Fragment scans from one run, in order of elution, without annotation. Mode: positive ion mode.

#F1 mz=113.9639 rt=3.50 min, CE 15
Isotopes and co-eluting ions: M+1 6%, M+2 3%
m/z 93.0202 intensité 100

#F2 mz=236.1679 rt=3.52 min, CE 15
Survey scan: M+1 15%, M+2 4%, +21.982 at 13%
m/z 57.0383 intensité 49
m/z 57.9552 intensité 39
m/z 59.0308 intensité 41
m/z 59.9921 intensité 62
m/z 62.9933 intensité 57
m/z 67.9879 intensité 73
m/z 75.0276 intensité 72
m/z 82.9191 intensité 44
m/z 83.0136 intensité 50
m/z 87.0642 intensité 53
m/z 88.0626 intensité 100
m/z 89.0425 intensité 100
m/z 106.9461 intensité 91
m/z 108.0839 intensité 42
m/z 110.8647 intensité 59
m/z 118.0770 intensité 60
m/z 120.8853 intensité 46
m/z 136.1124 intensité 57
m/z 153.0230 intensité 59
m/z 155.0023 intensité 52
m/z 157.8969 intensité 46
m/z 162.9740 intensité 66
m/z 165.8905 intensité 87
m/z 196.1356 intensité 58
m/z 197.9706 intensité 77
m/z 211.1406 intensité 40
m/z 222.1380 intensité 39
m/z 230.8556 intensité 64

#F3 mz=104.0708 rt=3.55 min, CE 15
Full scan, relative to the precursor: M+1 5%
m/z 67.9417 intensité 48
m/z 82.5335 intensité 61
m/z 89.5461 intensité 100

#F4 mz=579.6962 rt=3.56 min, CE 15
m/z 72.0800 intensité 38
m/z 123.0489 intensité 28
m/z 135.0925 intensité 100
m/z 145.0812 intensité 28
m/z 198.0879 intensité 30
m/z 211.1472 intensité 33
m/z 223.1798 intensité 33
m/z 239.1620 intensité 32
m/z 347.1609 intensité 68
m/z 355.1739 intensité 35
m/z 361.1267 intensité 34
m/z 380.1371 intensité 48
m/z 388.2275 intensité 45
m/z 446.7002 intensité 37
m/z 448.2073 intensité 36
m/z 466.7845 intensité 69
m/z 471.2557 intensité 34
m/z 502.2599 intensité 46
m/z 505.5282 intensité 30
m/z 541.1825 intensité 28
m/z 556.7698 intensité 45
m/z 558.8263 intensité 29
m/z 561.1795 intensité 33
m/z 563.8105 intensité 31
m/z 565.2458 intensité 66
m/z 567.8691 intensité 49
m/z 569.3322 intensité 28
m/z 577.4913 intensité 33

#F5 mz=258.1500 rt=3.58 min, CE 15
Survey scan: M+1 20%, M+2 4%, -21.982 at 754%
m/z 56.9657 intensité 30
m/z 74.0978 intensité 89
m/z 85.0276 intensité 65
m/z 97.9332 intensité 33
m/z 101.9382 intensité 60
m/z 112.9931 intensité 48
m/z 118.0555 intensité 39
m/z 124.9913 intensité 51
m/z 131.0722 intensité 50
m/z 135.9984 intensité 39
m/z 136.9354 intensité 34
m/z 137.0087 intensité 36
m/z 146.0706 intensité 55
m/z 154.9415 intensité 72
m/z 156.9959 intensité 29
m/z 170.0968 intensité 81
m/z 174.9694 intensité 29
m/z 175.1251 intensité 33
m/z 177.0687 intensité 29
m/z 183.9057 intensité 41
m/z 185.1050 intensité 53
m/z 198.7912 intensité 55
m/z 198.9251 intensité 49
m/z 198.9308 intensité 100
m/z 200.0627 intensité 36
m/z 200.9242 intensité 43
m/z 203.0144 intensité 57
m/z 217.9774 intensité 33

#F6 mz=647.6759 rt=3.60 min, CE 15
m/z 86.0961 intensité 18
m/z 122.0713 intensité 7
m/z 125.0905 intensité 8
m/z 155.0045 intensité 11
m/z 206.1282 intensité 7
m/z 214.9107 intensité 7
m/z 219.2185 intensité 11
m/z 267.8634 intensité 8
m/z 339.7049 intensité 8
m/z 540.2291 intensité 9
m/z 566.7850 intensité 8
m/z 568.9902 intensité 8
m/z 586.5935 intensité 9
m/z 588.9821 intensité 8
m/z 590.8605 intensité 8
m/z 611.9771 intensité 7
m/z 615.3193 intensité 9
m/z 623.6839 intensité 10
m/z 624.8230 intensité 8
m/z 625.9977 intensité 9
m/z 627.1436 intensité 7
m/z 632.5012 intensité 8
m/z 640.3149 intensité 7
m/z 642.8301 intensité 7
m/z 643.2563 intensité 7
m/z 644.8411 intensité 8
m/z 645.3481 intensité 16
m/z 647.6730 intensité 100

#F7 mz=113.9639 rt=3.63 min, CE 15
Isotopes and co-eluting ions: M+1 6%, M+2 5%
m/z 49.9976 intensité 100
m/z 68.4697 intensité 50

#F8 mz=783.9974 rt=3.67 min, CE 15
m/z 148.0843 intensité 6
m/z 256.1657 intensité 8
m/z 314.2231 intensité 8
m/z 323.1623 intensité 7
m/z 459.2593 intensité 11
m/z 559.2654 intensité 10
m/z 635.3125 intensité 8
m/z 646.8642 intensité 6
m/z 648.9753 intensité 7
m/z 735.5877 intensité 9
m/z 749.9755 intensité 8
m/z 750.1974 intensité 7
m/z 751.6659 intensité 8
m/z 757.0366 intensité 6
m/z 776.5822 intensité 9
m/z 776.7923 intensité 13
m/z 777.2022 intensité 7
m/z 780.4031 intensité 51
m/z 780.4393 intensité 7
m/z 780.5909 intensité 41
m/z 780.7285 intensité 7
m/z 780.7900 intensité 23
m/z 780.9841 intensité 9
m/z 781.0008 intensité 28
m/z 781.2029 intensité 9
m/z 781.8060 intensité 7
m/z 782.1944 intensité 11
m/z 783.9968 intensité 100

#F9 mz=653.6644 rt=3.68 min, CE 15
m/z 84.0437 intensité 100
m/z 129.0667 intensité 45
m/z 231.1580 intensité 46
m/z 239.1171 intensité 64
m/z 324.1528 intensité 80
m/z 422.2373 intensité 78
m/z 425.2066 intensité 45
m/z 459.2497 intensité 54
m/z 459.2632 intensité 54
m/z 459.7516 intensité 84
m/z 498.1380 intensité 73
m/z 528.1219 intensité 52
m/z 529.8642 intensité 78
m/z 538.2963 intensité 46
m/z 562.1552 intensité 50
m/z 584.3147 intensité 48
m/z 595.6219 intensité 51
m/z 616.9722 intensité 78
m/z 622.6417 intensité 56
m/z 632.6508 intensité 56
m/z 643.8713 intensité 73
m/z 647.3542 intensité 48
m/z 647.5025 intensité 52
m/z 650.3080 intensité 65
m/z 650.4287 intensité 50
m/z 650.8374 intensité 66
m/z 651.1556 intensité 54
m/z 651.8746 intensité 46

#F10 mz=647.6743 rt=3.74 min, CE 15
m/z 70.9983 intensité 6
m/z 84.0802 intensité 9
m/z 86.0986 intensité 12
m/z 142.8230 intensité 8
m/z 148.8120 intensité 6
m/z 151.8177 intensité 7
m/z 215.2607 intensité 6
m/z 233.7656 intensité 7
m/z 233.7890 intensité 8
m/z 255.7654 intensité 6
m/z 363.2143 intensité 8
m/z 364.6794 intensité 6
m/z 398.1819 intensité 6
m/z 478.1342 intensité 6
m/z 533.9993 intensité 7
m/z 584.1700 intensité 9
m/z 585.3963 intensité 11
m/z 586.0814 intensité 8
m/z 595.4917 intensité 7
m/z 602.6586 intensité 11
m/z 618.7497 intensité 7
m/z 625.6523 intensité 6
m/z 626.6598 intensité 15
m/z 630.3251 intensité 8
m/z 631.0462 intensité 7
m/z 641.7824 intensité 7
m/z 645.7859 intensité 6
m/z 647.6721 intensité 100

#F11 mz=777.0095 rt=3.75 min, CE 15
m/z 86.0966 intensité 8
m/z 129.1018 intensité 5
m/z 640.6747 intensité 4
m/z 686.3962 intensité 5
m/z 688.3547 intensité 4
m/z 706.3589 intensité 5
m/z 711.3451 intensité 4
m/z 713.7726 intensité 4
m/z 740.3346 intensité 3
m/z 745.7678 intensité 4
m/z 747.9916 intensité 4
m/z 751.0092 intensité 4
m/z 754.1937 intensité 4
m/z 754.7825 intensité 3
m/z 765.4413 intensité 3
m/z 765.6352 intensité 4
m/z 765.7245 intensité 5
m/z 767.4105 intensité 7
m/z 769.0175 intensité 4
m/z 770.2148 intensité 6
m/z 771.0276 intensité 5
m/z 773.2092 intensité 8
m/z 773.4029 intensité 4
m/z 773.8099 intensité 5
m/z 773.9985 intensité 5
m/z 774.9122 intensité 3
m/z 775.2092 intensité 3
m/z 777.0096 intensité 100

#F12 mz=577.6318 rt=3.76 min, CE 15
m/z 84.0807 intensité 63
m/z 85.0777 intensité 85
m/z 86.0963 intensité 68
m/z 133.8390 intensité 45
m/z 156.1061 intensité 92
m/z 178.0639 intensité 52
m/z 201.1225 intensité 49
m/z 224.1821 intensité 44
m/z 265.1340 intensité 54
m/z 280.1831 intensité 56
m/z 314.9749 intensité 49
m/z 343.0283 intensité 43
m/z 348.1270 intensité 46
m/z 362.1545 intensité 54
m/z 386.7177 intensité 46
m/z 397.6993 intensité 79
m/z 402.6823 intensité 77
m/z 415.1183 intensité 63
m/z 419.7133 intensité 79
m/z 455.9083 intensité 51
m/z 467.0346 intensité 43
m/z 497.2512 intensité 100
m/z 520.2413 intensité 60
m/z 530.3069 intensité 59
m/z 531.2505 intensité 61
m/z 531.2590 intensité 59
m/z 556.2979 intensité 94
m/z 562.9219 intensité 56

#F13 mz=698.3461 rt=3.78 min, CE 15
m/z 70.0653 intensité 6
m/z 86.9804 intensité 100
m/z 87.0183 intensité 4
m/z 205.0814 intensité 4
m/z 257.1278 intensité 4
m/z 266.1135 intensité 5
m/z 306.1471 intensité 8
m/z 320.6684 intensité 5
m/z 379.7226 intensité 4
m/z 380.1786 intensité 5
m/z 446.7557 intensité 7
m/z 490.7518 intensité 5
m/z 516.8644 intensité 7
m/z 520.9393 intensité 5
m/z 551.5810 intensité 10
m/z 562.8290 intensité 5
m/z 593.3069 intensité 6
m/z 610.5615 intensité 5
m/z 635.3325 intensité 8
m/z 637.3058 intensité 6
m/z 640.0068 intensité 5
m/z 651.3403 intensité 4
m/z 658.5757 intensité 5
m/z 669.3405 intensité 7
m/z 670.3574 intensité 6
m/z 674.9950 intensité 18
m/z 677.7932 intensité 6
m/z 692.6780 intensité 8

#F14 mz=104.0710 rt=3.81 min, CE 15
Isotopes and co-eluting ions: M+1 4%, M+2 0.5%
m/z 64.5967 intensité 100
m/z 81.2314 intensité 49

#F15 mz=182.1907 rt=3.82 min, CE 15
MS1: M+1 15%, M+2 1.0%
m/z 54.9024 intensité 32
m/z 56.0586 intensité 41
m/z 56.9426 intensité 56
m/z 94.0737 intensité 46
m/z 97.9690 intensité 92
m/z 98.9701 intensité 28
m/z 99.0289 intensité 20
m/z 100.9321 intensité 27
m/z 100.9564 intensité 27
m/z 102.0441 intensité 32
m/z 102.9528 intensité 57
m/z 112.9562 intensité 30
m/z 126.0914 intensité 18
m/z 138.9775 intensité 23
m/z 141.0684 intensité 32
m/z 141.9582 intensité 39
m/z 156.0772 intensité 30
m/z 163.0064 intensité 50
m/z 170.0933 intensité 44
m/z 182.1898 intensité 100

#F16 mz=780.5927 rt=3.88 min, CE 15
m/z 167.0802 intensité 6
m/z 499.6524 intensité 8
m/z 615.3227 intensité 8
m/z 615.3399 intensité 9
m/z 629.3081 intensité 7
m/z 646.3423 intensité 7
m/z 742.1213 intensité 8
m/z 742.7842 intensité 11
m/z 744.3879 intensité 7
m/z 750.9995 intensité 9
m/z 760.8035 intensité 9
m/z 773.3725 intensité 10
m/z 773.7810 intensité 6
m/z 773.9778 intensité 7
m/z 773.9894 intensité 8
m/z 776.7968 intensité 22
m/z 776.9869 intensité 55
m/z 777.0044 intensité 18
m/z 777.1868 intensité 35
m/z 777.2043 intensité 34
m/z 777.3856 intensité 29
m/z 777.4096 intensité 6
m/z 777.5880 intensité 19
m/z 777.7913 intensité 22
m/z 778.0024 intensité 10
m/z 778.1828 intensité 12
m/z 778.1990 intensité 8
m/z 780.5948 intensité 100

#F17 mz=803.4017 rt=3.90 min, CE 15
m/z 84.0808 intensité 29
m/z 182.1080 intensité 31
m/z 298.1753 intensité 19
m/z 308.1953 intensité 24
m/z 529.7343 intensité 30
m/z 531.8021 intensité 25
m/z 532.7682 intensité 18
m/z 616.3270 intensité 21
m/z 677.3450 intensité 46
m/z 688.5608 intensité 19
m/z 720.5865 intensité 38
m/z 722.3193 intensité 37
m/z 763.6494 intensité 49
m/z 781.6995 intensité 21
m/z 787.9824 intensité 28
m/z 796.7965 intensité 22
m/z 798.5478 intensité 42
m/z 798.9962 intensité 21
m/z 799.5987 intensité 54
m/z 799.7847 intensité 20
m/z 799.9984 intensité 41
m/z 800.1935 intensité 100
m/z 800.2135 intensité 22
m/z 800.4006 intensité 31
m/z 801.0776 intensité 35
m/z 801.3614 intensité 19
m/z 803.3975 intensité 66
m/z 803.4130 intensité 28

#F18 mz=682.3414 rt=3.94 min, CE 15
m/z 70.0652 intensité 42
m/z 120.0796 intensité 49
m/z 144.0065 intensité 35
m/z 155.0496 intensité 41
m/z 171.8802 intensité 38
m/z 176.7858 intensité 37
m/z 208.9523 intensité 45
m/z 211.0684 intensité 42
m/z 231.0997 intensité 100
m/z 296.7999 intensité 36
m/z 362.1921 intensité 45
m/z 468.7272 intensité 41
m/z 527.6151 intensité 38
m/z 545.2878 intensité 66
m/z 553.1208 intensité 49
m/z 557.2791 intensité 35
m/z 601.3044 intensité 49
m/z 626.0449 intensité 36
m/z 627.8075 intensité 44
m/z 639.8277 intensité 58
m/z 646.8265 intensité 63
m/z 650.4592 intensité 33
m/z 652.5208 intensité 41
m/z 660.5764 intensité 71
m/z 670.1645 intensité 37
m/z 676.6698 intensité 43
m/z 677.4976 intensité 58
m/z 679.6752 intensité 58

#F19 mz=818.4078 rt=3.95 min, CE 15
m/z 407.1876 intensité 7
m/z 519.2799 intensité 6
m/z 544.7855 intensité 9
m/z 632.9523 intensité 7
m/z 703.3627 intensité 6
m/z 753.9827 intensité 11
m/z 775.6890 intensité 7
m/z 777.3871 intensité 6
m/z 780.1945 intensité 7
m/z 780.3934 intensité 6
m/z 784.8686 intensité 6
m/z 790.6942 intensité 6
m/z 794.7082 intensité 8
m/z 797.7941 intensité 8
m/z 798.8043 intensité 11
m/z 811.0033 intensité 10
m/z 811.1957 intensité 11
m/z 811.9415 intensité 13
m/z 814.6036 intensité 22
m/z 814.6149 intensité 13
m/z 814.8035 intensité 37
m/z 815.0103 intensité 34
m/z 815.2007 intensité 23
m/z 815.4017 intensité 20
m/z 815.6201 intensité 9
m/z 816.0043 intensité 9
m/z 816.7958 intensité 13
m/z 818.4089 intensité 100

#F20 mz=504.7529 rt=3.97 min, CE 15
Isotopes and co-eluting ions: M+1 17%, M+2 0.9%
m/z 84.0456 intensité 81
m/z 84.0520 intensité 48
m/z 86.0986 intensité 67
m/z 112.0872 intensité 51
m/z 124.0085 intensité 47
m/z 136.0757 intensité 44
m/z 137.0077 intensité 64
m/z 153.0742 intensité 43
m/z 167.0844 intensité 100
m/z 167.0974 intensité 61
m/z 196.1083 intensité 55
m/z 221.0808 intensité 66
m/z 225.1126 intensité 70
m/z 227.1788 intensité 60
m/z 231.1567 intensité 55
m/z 232.1053 intensité 49
m/z 241.0408 intensité 99
m/z 253.1624 intensité 70
m/z 259.1596 intensité 52
m/z 280.9101 intensité 47
m/z 319.1090 intensité 58
m/z 327.0795 intensité 43
m/z 383.2790 intensité 47
m/z 391.1833 intensité 42
m/z 445.7952 intensité 49
m/z 451.3062 intensité 55
m/z 454.5046 intensité 42
m/z 497.7487 intensité 75

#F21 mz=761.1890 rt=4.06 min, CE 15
m/z 169.0958 intensité 20
m/z 241.1357 intensité 28
m/z 251.1112 intensité 19
m/z 357.1667 intensité 17
m/z 393.2236 intensité 18
m/z 401.7416 intensité 48
m/z 401.7529 intensité 17
m/z 450.1831 intensité 17
m/z 524.6423 intensité 16
m/z 556.8195 intensité 25
m/z 573.6891 intensité 21
m/z 576.3223 intensité 19
m/z 577.8553 intensité 31
m/z 589.7266 intensité 18
m/z 614.8359 intensité 19
m/z 617.3091 intensité 18
m/z 651.3911 intensité 27
m/z 672.3160 intensité 26
m/z 691.5685 intensité 27
m/z 708.3760 intensité 31
m/z 749.7810 intensité 26
m/z 754.3544 intensité 24
m/z 755.6787 intensité 39
m/z 756.7194 intensité 21
m/z 757.3876 intensité 26
m/z 757.7799 intensité 21
m/z 757.9945 intensité 67
m/z 761.1873 intensité 100

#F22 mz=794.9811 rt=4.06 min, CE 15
m/z 84.0444 intensité 43
m/z 110.0711 intensité 32
m/z 180.1040 intensité 27
m/z 195.0748 intensité 23
m/z 459.2662 intensité 54
m/z 460.2526 intensité 27
m/z 553.7127 intensité 26
m/z 561.2742 intensité 27
m/z 571.7253 intensité 30
m/z 581.8168 intensité 25
m/z 612.2930 intensité 26
m/z 621.7541 intensité 29
m/z 631.6446 intensité 24
m/z 668.9296 intensité 34
m/z 739.3561 intensité 54
m/z 745.1671 intensité 26
m/z 746.1047 intensité 53
m/z 767.3143 intensité 24
m/z 770.1089 intensité 74
m/z 780.3906 intensité 24
m/z 782.9977 intensité 49
m/z 787.3228 intensité 28
m/z 787.5699 intensité 46
m/z 788.1724 intensité 33
m/z 791.3777 intensité 40
m/z 791.7827 intensité 100
m/z 791.9688 intensité 42
m/z 792.1718 intensité 35

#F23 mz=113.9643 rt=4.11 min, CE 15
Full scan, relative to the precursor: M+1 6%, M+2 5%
m/z 88.2744 intensité 100

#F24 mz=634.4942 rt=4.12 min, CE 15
m/z 69.0322 intensité 48
m/z 84.0802 intensité 51
m/z 99.0528 intensité 47
m/z 110.0703 intensité 46
m/z 121.0854 intensité 37
m/z 183.1141 intensité 58
m/z 226.1761 intensité 62
m/z 231.1193 intensité 37
m/z 241.8098 intensité 41
m/z 302.0755 intensité 41
m/z 349.1963 intensité 70
m/z 374.0773 intensité 58
m/z 388.0287 intensité 43
m/z 434.2072 intensité 51
m/z 444.2249 intensité 43
m/z 511.7251 intensité 41
m/z 536.9343 intensité 51
m/z 544.0203 intensité 62
m/z 549.5114 intensité 46
m/z 552.5748 intensité 52
m/z 558.2945 intensité 89
m/z 569.8124 intensité 98
m/z 584.2609 intensité 48
m/z 585.3215 intensité 55
m/z 611.2944 intensité 54
m/z 621.7985 intensité 89
m/z 623.9847 intensité 100
m/z 629.5360 intensité 87

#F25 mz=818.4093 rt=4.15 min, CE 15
m/z 94.8636 intensité 13
m/z 108.9049 intensité 15
m/z 204.2456 intensité 16
m/z 239.1167 intensité 9
m/z 351.7085 intensité 10
m/z 410.9311 intensité 12
m/z 461.2308 intensité 12
m/z 467.3946 intensité 23
m/z 495.5368 intensité 10
m/z 498.8451 intensité 9
m/z 506.5098 intensité 10
m/z 613.4490 intensité 10
m/z 644.3541 intensité 17
m/z 723.3868 intensité 9
m/z 754.7830 intensité 10
m/z 767.9695 intensité 12
m/z 788.7144 intensité 33
m/z 796.9833 intensité 11
m/z 799.3748 intensité 17
m/z 801.0146 intensité 32
m/z 806.1287 intensité 15
m/z 809.8251 intensité 13
m/z 815.0015 intensité 45
m/z 815.2122 intensité 62
m/z 815.4076 intensité 10
m/z 816.4125 intensité 20
m/z 816.8369 intensité 15
m/z 818.4104 intensité 100

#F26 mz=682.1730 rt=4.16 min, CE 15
m/z 69.0703 intensité 46
m/z 84.0809 intensité 45
m/z 86.0973 intensité 64
m/z 114.0914 intensité 49
m/z 129.1021 intensité 54
m/z 152.0555 intensité 43
m/z 293.0592 intensité 43
m/z 296.1080 intensité 40
m/z 416.2057 intensité 44
m/z 434.9513 intensité 45
m/z 496.8898 intensité 83
m/z 537.0458 intensité 47
m/z 544.7819 intensité 100
m/z 553.1302 intensité 50
m/z 590.4350 intensité 51
m/z 604.9443 intensité 86
m/z 607.8452 intensité 64
m/z 635.3378 intensité 57
m/z 637.2714 intensité 41
m/z 638.0303 intensité 50
m/z 642.9360 intensité 84
m/z 644.9653 intensité 40
m/z 645.9527 intensité 45
m/z 662.8351 intensité 48
m/z 673.6846 intensité 91
m/z 676.1699 intensité 90
m/z 676.3401 intensité 96
m/z 680.5521 intensité 84

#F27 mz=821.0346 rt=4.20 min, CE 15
m/z 115.0907 intensité 65
m/z 126.0548 intensité 42
m/z 153.1416 intensité 44
m/z 189.0857 intensité 54
m/z 235.1276 intensité 40
m/z 262.1568 intensité 39
m/z 380.1906 intensité 45
m/z 432.1931 intensité 55
m/z 474.7916 intensité 47
m/z 489.2285 intensité 65
m/z 517.4403 intensité 51
m/z 522.6117 intensité 48
m/z 551.6170 intensité 100
m/z 573.6227 intensité 75
m/z 580.3311 intensité 44
m/z 625.6538 intensité 55
m/z 639.1547 intensité 80
m/z 649.8116 intensité 59
m/z 731.8938 intensité 41
m/z 734.5342 intensité 80
m/z 743.1044 intensité 78
m/z 746.1474 intensité 54
m/z 755.7242 intensité 46
m/z 757.0374 intensité 47
m/z 762.0760 intensité 67
m/z 810.4067 intensité 69
m/z 817.6726 intensité 59
m/z 821.0253 intensité 76

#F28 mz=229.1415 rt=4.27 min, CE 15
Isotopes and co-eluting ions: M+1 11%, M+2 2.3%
m/z 96.9735 intensité 5
m/z 97.1169 intensité 2
m/z 115.9614 intensité 2
m/z 117.9145 intensité 2
m/z 119.0875 intensité 6
m/z 129.9105 intensité 5
m/z 132.8977 intensité 6
m/z 143.0862 intensité 4
m/z 146.9171 intensité 7
m/z 148.9074 intensité 2
m/z 150.9121 intensité 2
m/z 151.0529 intensité 2
m/z 154.9985 intensité 3
m/z 159.0635 intensité 5
m/z 161.1102 intensité 3
m/z 165.9256 intensité 2
m/z 166.0058 intensité 2
m/z 166.9434 intensité 3
m/z 169.0809 intensité 3
m/z 171.0698 intensité 4
m/z 172.1086 intensité 6
m/z 172.9365 intensité 2
m/z 173.0742 intensité 3
m/z 174.1311 intensité 2
m/z 202.0804 intensité 2
m/z 212.1472 intensité 2
m/z 217.0575 intensité 2
m/z 229.1409 intensité 100

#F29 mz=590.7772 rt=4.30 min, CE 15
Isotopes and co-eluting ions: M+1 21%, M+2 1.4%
m/z 84.0447 intensité 66
m/z 86.0951 intensité 45
m/z 127.0503 intensité 34
m/z 133.0610 intensité 21
m/z 173.0574 intensité 25
m/z 174.0631 intensité 26
m/z 207.1132 intensité 25
m/z 215.1367 intensité 26
m/z 217.0857 intensité 37
m/z 241.0833 intensité 76
m/z 244.8396 intensité 29
m/z 250.1010 intensité 24
m/z 260.1542 intensité 24
m/z 282.0173 intensité 23
m/z 363.4285 intensité 28
m/z 383.2815 intensité 34
m/z 385.1371 intensité 24
m/z 396.7009 intensité 28
m/z 470.3863 intensité 24
m/z 480.7284 intensité 30
m/z 486.2166 intensité 24
m/z 524.2485 intensité 100
m/z 524.2669 intensité 36
m/z 524.3566 intensité 22
m/z 525.2532 intensité 22
m/z 527.8889 intensité 22
m/z 566.2495 intensité 23
m/z 576.0907 intensité 24

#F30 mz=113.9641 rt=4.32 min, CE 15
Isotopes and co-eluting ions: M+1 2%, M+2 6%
m/z 100.0209 intensité 100

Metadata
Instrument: Waters SYNAPT G2-S
